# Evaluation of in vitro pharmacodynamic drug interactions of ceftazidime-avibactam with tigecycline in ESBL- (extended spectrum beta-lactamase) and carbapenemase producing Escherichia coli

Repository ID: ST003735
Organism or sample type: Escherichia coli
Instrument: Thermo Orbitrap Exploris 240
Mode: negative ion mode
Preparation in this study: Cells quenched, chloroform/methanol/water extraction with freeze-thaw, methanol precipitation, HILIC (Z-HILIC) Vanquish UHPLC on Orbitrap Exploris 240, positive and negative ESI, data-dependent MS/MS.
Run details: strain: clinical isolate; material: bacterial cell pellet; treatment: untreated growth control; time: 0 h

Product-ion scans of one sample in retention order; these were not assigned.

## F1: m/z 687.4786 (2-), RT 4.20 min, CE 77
strong (>30%): 253.2175 255.2332
medium (5-30%): 144.5735 254.2210 281.2481 313.6752 1070.7196

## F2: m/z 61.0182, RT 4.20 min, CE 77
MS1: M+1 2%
strong (>30%): 61.0182

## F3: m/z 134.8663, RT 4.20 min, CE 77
strong (>30%): 134.8657
medium (5-30%): 99.9262
weak (<5%): 54.9554

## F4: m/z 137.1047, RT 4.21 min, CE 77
strong (>30%): 137.1048
weak (<5%): 99.9257

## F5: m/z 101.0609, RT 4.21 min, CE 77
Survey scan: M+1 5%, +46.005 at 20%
strong (>30%): 101.0610
medium (5-30%): 78.6932

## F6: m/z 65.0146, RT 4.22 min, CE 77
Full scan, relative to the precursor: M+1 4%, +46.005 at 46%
strong (>30%): 65.0146
weak (<5%): 50.3536

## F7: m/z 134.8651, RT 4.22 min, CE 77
strong (>30%): 134.8656
medium (5-30%): 99.9258
weak (<5%): 82.0050

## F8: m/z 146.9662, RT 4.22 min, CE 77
strong (>30%): 61.9885
weak (<5%): 71.0505

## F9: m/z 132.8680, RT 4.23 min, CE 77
strong (>30%): 132.8681
weak (<5%): 44.2022 47.8721 75.7801 94.5132

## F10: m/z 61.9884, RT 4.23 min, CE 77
strong (>30%): 61.9885
medium (5-30%): 45.9935

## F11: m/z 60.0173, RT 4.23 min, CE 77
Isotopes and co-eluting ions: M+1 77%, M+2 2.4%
strong (>30%): 60.0173

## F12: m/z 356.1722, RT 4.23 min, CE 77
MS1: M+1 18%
strong (>30%): 52.6894 61.9886 127.5832 172.5808 179.5349

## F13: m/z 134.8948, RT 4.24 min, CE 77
strong (>30%): 134.8947
medium (5-30%): 99.9261
weak (<5%): 81.0367

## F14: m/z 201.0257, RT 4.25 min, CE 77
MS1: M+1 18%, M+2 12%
strong (>30%): 59.0139
medium (5-30%): 93.9503 133.8709 159.1849

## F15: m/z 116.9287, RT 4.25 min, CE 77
strong (>30%): 99.9259 116.9287
medium (5-30%): 67.5752

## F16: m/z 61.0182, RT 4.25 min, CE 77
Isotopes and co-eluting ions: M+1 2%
strong (>30%): 61.0182

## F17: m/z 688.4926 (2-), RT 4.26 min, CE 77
strong (>30%): 253.2175 255.2329
medium (5-30%): 281.2478
weak (<5%): 452.2806

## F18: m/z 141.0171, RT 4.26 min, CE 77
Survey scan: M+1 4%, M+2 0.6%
strong (>30%): 59.0139

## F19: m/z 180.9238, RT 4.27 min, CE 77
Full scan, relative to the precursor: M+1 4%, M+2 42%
strong (>30%): 83.0252
medium (5-30%): 62.6060 62.9169 70.7210 85.4970 180.9257

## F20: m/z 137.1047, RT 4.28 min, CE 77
strong (>30%): 137.1047
weak (<5%): 54.0058

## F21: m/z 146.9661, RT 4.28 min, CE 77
strong (>30%): 61.9884
weak (<5%): 45.9937

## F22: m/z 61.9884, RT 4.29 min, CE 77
strong (>30%): 61.9885
medium (5-30%): 45.9935

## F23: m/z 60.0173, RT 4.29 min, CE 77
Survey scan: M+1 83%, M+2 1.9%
strong (>30%): 60.0173

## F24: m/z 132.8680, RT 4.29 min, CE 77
strong (>30%): 132.8681
weak (<5%): 57.0126 61.9117 65.0147 81.8926 109.0030

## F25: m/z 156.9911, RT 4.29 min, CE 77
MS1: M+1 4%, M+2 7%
strong (>30%): 59.0138
medium (5-30%): 63.6679 78.1465 92.7013

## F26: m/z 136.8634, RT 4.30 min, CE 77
strong (>30%): 136.8631
medium (5-30%): 45.9857

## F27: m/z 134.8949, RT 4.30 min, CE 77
strong (>30%): 134.8948
medium (5-30%): 57.5183 58.3166 60.6294 70.7642 73.8660 99.9264

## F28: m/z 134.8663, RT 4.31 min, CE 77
strong (>30%): 134.8656
medium (5-30%): 99.9260

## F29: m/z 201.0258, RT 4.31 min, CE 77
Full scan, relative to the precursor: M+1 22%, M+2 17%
strong (>30%): 59.0139
medium (5-30%): 45.9099 85.8598

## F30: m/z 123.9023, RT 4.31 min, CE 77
strong (>30%): 123.9021
medium (5-30%): 47.9038 61.7023 71.7234 75.9214 102.4305

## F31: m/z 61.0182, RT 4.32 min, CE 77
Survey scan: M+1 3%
strong (>30%): 61.0182

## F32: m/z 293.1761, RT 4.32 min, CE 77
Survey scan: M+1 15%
strong (>30%): 220.1470 221.1549 236.1055
medium (5-30%): 71.0140 192.1162
weak (<5%): 293.1790

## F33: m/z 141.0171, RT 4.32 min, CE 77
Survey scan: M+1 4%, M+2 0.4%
strong (>30%): 59.0139

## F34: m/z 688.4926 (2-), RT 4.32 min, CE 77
strong (>30%): 253.2173 255.2332
weak (<5%): 281.2498

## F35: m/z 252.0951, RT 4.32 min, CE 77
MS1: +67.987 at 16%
strong (>30%): 153.0663 170.0919
medium (5-30%): 120.8804 190.8829

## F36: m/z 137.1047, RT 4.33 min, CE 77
strong (>30%): 137.1048
weak (<5%): 40.0151 99.9264

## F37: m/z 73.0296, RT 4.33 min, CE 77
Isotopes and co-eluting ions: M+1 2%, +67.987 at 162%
strong (>30%): 73.0296
weak (<5%): 64.0066

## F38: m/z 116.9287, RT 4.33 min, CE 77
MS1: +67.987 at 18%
strong (>30%): 99.9262 116.9287
medium (5-30%): 40.7638 71.3644 86.0244 113.4585

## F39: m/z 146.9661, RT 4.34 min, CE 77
strong (>30%): 61.9885

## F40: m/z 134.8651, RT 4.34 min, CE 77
strong (>30%): 134.8657
medium (5-30%): 99.9262
weak (<5%): 68.0542

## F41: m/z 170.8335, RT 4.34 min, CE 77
strong (>30%): 142.1450 154.0689 170.8334

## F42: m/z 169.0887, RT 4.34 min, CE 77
strong (>30%): 64.4787 64.7304 108.2625 152.0626 169.0891

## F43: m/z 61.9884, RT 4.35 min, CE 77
strong (>30%): 61.9885
medium (5-30%): 45.9935

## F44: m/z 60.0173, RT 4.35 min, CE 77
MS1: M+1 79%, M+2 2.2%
strong (>30%): 60.0173

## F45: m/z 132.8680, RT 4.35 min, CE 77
strong (>30%): 132.8681
weak (<5%): 45.1946 65.0143 65.6362 74.1202 74.4473 110.3254 120.0235

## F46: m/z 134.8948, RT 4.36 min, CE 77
strong (>30%): 134.8946
medium (5-30%): 99.9259 109.1100

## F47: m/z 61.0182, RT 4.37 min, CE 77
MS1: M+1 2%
strong (>30%): 61.0182

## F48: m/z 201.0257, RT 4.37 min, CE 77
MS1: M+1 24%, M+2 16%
strong (>30%): 59.0139
medium (5-30%): 49.2872 84.6633 85.1097 86.4010 117.8521 125.7233

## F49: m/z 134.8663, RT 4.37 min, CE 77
strong (>30%): 134.8657
weak (<5%): 85.9859 99.9260

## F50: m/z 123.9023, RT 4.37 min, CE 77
strong (>30%): 123.9023
medium (5-30%): 57.3925 79.7666 84.6581 95.6237 104.7782 105.1104

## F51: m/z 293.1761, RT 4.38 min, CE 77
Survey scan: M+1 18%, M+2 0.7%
strong (>30%): 220.1470 221.1550 236.1057
medium (5-30%): 71.0141 192.1155
weak (<5%): 96.9605 236.1341

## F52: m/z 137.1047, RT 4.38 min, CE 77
strong (>30%): 137.1047
weak (<5%): 90.0963 94.9806 115.9435

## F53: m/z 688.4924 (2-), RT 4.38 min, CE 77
strong (>30%): 253.2174 255.2330
weak (<5%): 281.2482

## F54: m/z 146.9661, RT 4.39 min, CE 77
strong (>30%): 61.9885

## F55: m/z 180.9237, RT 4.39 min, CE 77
strong (>30%): 83.0253
medium (5-30%): 61.9035 169.8090 177.8889 180.9236

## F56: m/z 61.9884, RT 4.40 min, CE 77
strong (>30%): 61.9885
medium (5-30%): 45.9935

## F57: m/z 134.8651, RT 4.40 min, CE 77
strong (>30%): 134.8657
weak (<5%): 41.0476 99.9256 110.9891

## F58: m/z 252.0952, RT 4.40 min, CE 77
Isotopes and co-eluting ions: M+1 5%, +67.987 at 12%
strong (>30%): 153.0663 170.0910
medium (5-30%): 72.0096 75.0275 88.9862 134.0502 155.0697 181.0378

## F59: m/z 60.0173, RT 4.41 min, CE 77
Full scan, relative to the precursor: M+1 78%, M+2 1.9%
strong (>30%): 60.0173

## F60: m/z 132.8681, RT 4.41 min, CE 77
strong (>30%): 132.8681
weak (<5%): 42.8620 51.7194 53.6479 62.3604 65.0141 126.5979
